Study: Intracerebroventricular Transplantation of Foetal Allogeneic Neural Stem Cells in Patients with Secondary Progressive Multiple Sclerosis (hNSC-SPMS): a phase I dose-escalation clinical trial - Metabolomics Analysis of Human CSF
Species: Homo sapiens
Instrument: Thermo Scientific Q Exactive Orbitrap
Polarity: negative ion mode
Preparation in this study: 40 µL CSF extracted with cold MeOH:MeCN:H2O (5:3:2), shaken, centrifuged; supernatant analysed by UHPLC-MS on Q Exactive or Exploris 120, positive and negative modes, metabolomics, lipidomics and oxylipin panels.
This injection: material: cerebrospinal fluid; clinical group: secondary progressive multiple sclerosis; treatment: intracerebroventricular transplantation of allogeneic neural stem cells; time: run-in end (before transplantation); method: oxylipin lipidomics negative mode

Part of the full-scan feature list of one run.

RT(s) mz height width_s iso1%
35 340.947 2.3e5 2 34
35 380.939 1.2e5 2 -
35 440.884 1.1e5 1 -
35 224.987 6.9e4 2 -
35 285.008 6.3e4 2 -
35 192.928 5.8e4 2 -
35 411.881 2.7e5 2 -
35 680.884 2.6e5 2 28
35 297.901 2.3e5 2 -
35 292.975 2.1e5 2 -
35 406.967 1.9e5 2 -
35 216.937 1.6e5 1 -
35 186.929 1.6e5 4 -
35 428.949 1.2e5 1 -
35 145.097 1.1e5 2 -
35 360.962 1.0e5 1 -
35 228.970 9.6e4 2 -
35 306.990 7.7e4 2 -
35 547.856 7.3e4 1 -
35 615.844 6.7e4 2 -
35 224.032 6.2e4 7 -
35 164.956 5.8e4 2 -
35 335.917 4.8e4 1 -
35 336.942 4.4e4 1 -
35 155.990 4.0e4 2 -
35 255.197 3.8e4 3 -
35 255.135 3.2e4 8 -
35 231.125 3.2e4 11 -
35 171.027 3.0e5 2 -
35 433.876 2.1e5 2 -
35 258.916 2.0e5 2 -
35 462.878 1.7e5 2 -
35 224.999 1.6e5 3 -
35 598.853 1.6e5 2 -
35 569.851 1.5e5 2 -
35 666.841 1.4e5 2 -
35 254.926 1.4e5 2 -
35 530.866 1.3e5 2 -
35 322.914 1.1e5 2 -
35 328.904 9.4e4 2 -
35 337.894 8.6e4 2 -
35 532.866 7.6e4 1 -
35 749.875 7.3e4 2 -
35 533.865 5.5e4 1 -
35 171.002 5.0e4 2 -
35 222.125 4.2e4 11 -
36 397.889 2.7e5 2 -
36 254.917 2.1e5 2 -
36 501.863 1.9e5 2 -
36 322.904 1.8e5 2 -
36 329.902 1.3e5 2 -
36 371.901 1.2e5 2 -
36 734.829 1.1e5 1 -
36 129.975 8.4e4 2 -
36 526.866 7.8e4 2 -
36 705.826 7.8e4 1 -
36 662.841 7.6e4 1 -
36 196.971 7.5e4 2 -
36 439.889 7.4e4 2 -
36 358.959 7.3e4 1 -
36 630.909 6.8e4 1 -
36 290.971 6.4e4 1 -
36 390.903 6.0e4 1 -
36 142.995 5.9e4 2 -
36 700.913 2.5e5 1 -
36 768.900 1.9e5 1 -
36 400.909 1.9e5 1 -
36 396.891 1.7e5 2 -
36 582.879 1.6e5 2 -
36 646.941 1.6e5 1 -
36 332.922 1.5e5 1 -
36 417.048 1.2e5 1 -
36 173.104 9.7e4 3 -
36 349.061 9.3e4 1 -
36 553.024 9.0e4 1 -
36 390.889 8.7e4 5 -
36 261.914 8.0e4 2 -
36 494.933 7.1e4 1 -
36 562.922 7.0e4 1 -
36 304.948 6.9e4 1 -
36 782.914 6.3e4 1 -
36 426.946 6.0e4 1 -
36 616.846 5.9e4 1 -
36 346.958 5.5e4 1 -
36 378.918 1.6e5 2 -
36 242.943 1.3e5 2 -
36 310.931 1.3e5 1 -
36 798.812 5.2e4 1 -
37 172.940 3.3e5 3 -
37 232.897 3.2e5 2 -
37 678.723 3.1e5 2 -
37 344.880 3.1e5 2 -
37 674.729 2.7e5 1 -
37 734.685 2.6e5 1 -
37 426.830 2.3e5 2 -
37 736.681 2.2e5 2 -
37 276.893 3.3e5 3 -
37 602.704 3.1e5 2 -
37 334.852 2.7e5 3 -
37 664.701 2.5e5 2 -
